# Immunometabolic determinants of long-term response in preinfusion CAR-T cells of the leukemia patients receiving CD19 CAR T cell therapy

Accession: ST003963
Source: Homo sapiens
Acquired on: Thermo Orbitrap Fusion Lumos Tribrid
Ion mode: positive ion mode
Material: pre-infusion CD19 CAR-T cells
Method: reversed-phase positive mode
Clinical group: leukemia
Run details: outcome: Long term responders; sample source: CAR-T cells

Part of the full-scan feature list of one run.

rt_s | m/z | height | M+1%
675 | 153.1135 | 1.1e6 | -
675 | 137.0820 | 8.6e5 | -
675 | 128.1181 | 6.2e5 | -
675 | 167.1290 | 4.5e5 | -
675 | 152.1182 | 3.5e5 | -
675 | 125.1072 | 3.5e5 | -
675 | 155.1291 | 2.7e5 | -
675 | 194.1400 | 2.6e5 | -
676 | 139.0865 | 4.2e5 | -
676 | 124.0523 | 4.0e5 | -
676 | 111.0745 | 2.1e5 | -
677 | 111.0916 | 1.4e6 | -
677 | 209.1032 | 2.8e5 | -
677 | 219.1353 | 2.5e5 | -
677 | 256.1306 | 1.9e5 | -
677 | 242.1150 | 1.7e5 | -
678 | 130.1589 | 1.1e6 | -
678 | 1001.2870 | 4.0e5 | -
678 | 123.0804 | 3.7e5 | -
678 | 367.3360 | 2.2e5 | -
678 | 164.0930 | 2.1e5 | -
679 | 176.0931 | 7.1e5 | -
679 | 229.1197 | 3.8e5 | -
679 | 203.1039 | 3.5e5 | -
679 | 215.1039 | 2.6e5 | -
679 | 136.0868 | 1.5e6 | -
679 | 138.1024 | 9.2e5 | -
680 | 684.2035 | 3.5e5 | 68
680 | 1002.2857 | 2.1e5 | -
680 | 124.0522 | 4.2e5 | -
684 | 577.4475 | 3.0e5 | 60
684 | 125.0901 | 1.3e6 | -
684 | 123.0792 | 1.2e6 | -
686 | 121.0760 | 2.2e5 | -
687 | 759.2230 | 1.6e5 | -
689 | 401.3416 | 5.1e5 | 36
689 | 178.2825 | 2.8e5 | -
690 | 850.2514 | 6.7e5 | -
690 | 758.2219 | 4.7e5 | -
690 | 852.2497 | 4.6e5 | 64
690 | 1074.3054 | 4.4e5 | 68
690 | 1148.3250 | 4.2e5 | -
690 | 927.2678 | 4.1e5 | -
690 | 1072.3070 | 3.9e5 | -
690 | 929.4267 | 3.8e5 | 62
690 | 124.0523 | 3.6e5 | -
690 | 898.7546 | 3.1e5 | 45
690 | 484.4365 | 2.5e5 | -
690 | 139.0977 | 2.4e5 | -
690 | 760.2210 | 2.4e5 | -
690 | 769.5488 | 2.3e5 | 72
690 | 784.0605 | 2.2e5 | -
690 | 1221.3453 | 2.1e5 | 100
690 | 853.7252 | 2.0e5 | -
690 | 1154.0273 | 1.9e5 | 86
690 | 1002.4447 | 1.7e5 | -
690 | 454.4256 | 1.7e5 | -
690 | 1150.3232 | 1.7e5 | -
690 | 923.7653 | 1.7e5 | -
690 | 112.0868 | 1.2e6 | -
690 | 111.0915 | 1.1e6 | -
690 | 126.1025 | 1.0e6 | -
690 | 138.1024 | 8.5e5 | -
690 | 137.0820 | 7.0e5 | -
690 | 174.0772 | 2.1e5 | -
691 | 509.3816 | 2.5e5 | -
691 | 747.5343 | 2.0e5 | 85
692 | 873.7636 | 1.9e5 | -
692 | 703.5086 | 2.0e5 | -
692 | 725.5214 | 1.7e5 | 98
693 | 136.0868 | 1.5e6 | -
693 | 121.0634 | 4.0e5 | -
694 | 704.0101 | 1.6e5 | -
695 | 681.4940 | 2.7e5 | 88
695 | 1194.8163 | 1.7e5 | 100
695 | 659.4821 | 3.2e5 | 79
695 | 352.3396 | 2.5e5 | -
695 | 124.0909 | 2.3e5 | -
696 | 178.2832 | 3.2e5 | -
696 | 123.0792 | 1.4e6 | -
696 | 112.0868 | 1.0e6 | -
696 | 429.0889 | 3.9e5 | 28
696 | 637.4689 | 3.6e5 | 81
696 | 445.1204 | 3.2e5 | -
696 | 121.0634 | 3.0e5 | -
696 | 135.0790 | 2.6e5 | -
696 | 176.1058 | 2.2e5 | -
696 | 125.0840 | 2.0e5 | -
696 | 162.0899 | 1.9e5 | -
696 | 248.0590 | 1.9e5 | -
696 | 149.0950 | 1.8e5 | -
696 | 446.1211 | 1.8e5 | -
697 | 179.0928 | 7.7e5 | -
697 | 175.0978 | 5.6e5 | -
697 | 200.0931 | 4.3e5 | -
697 | 107.0603 | 2.6e5 | -
697 | 164.1011 | 2.4e5 | -
697 | 112.0504 | 2.3e5 | -
697 | 193.1084 | 1.7e5 | -
698 | 615.4555 | 3.6e5 | 100
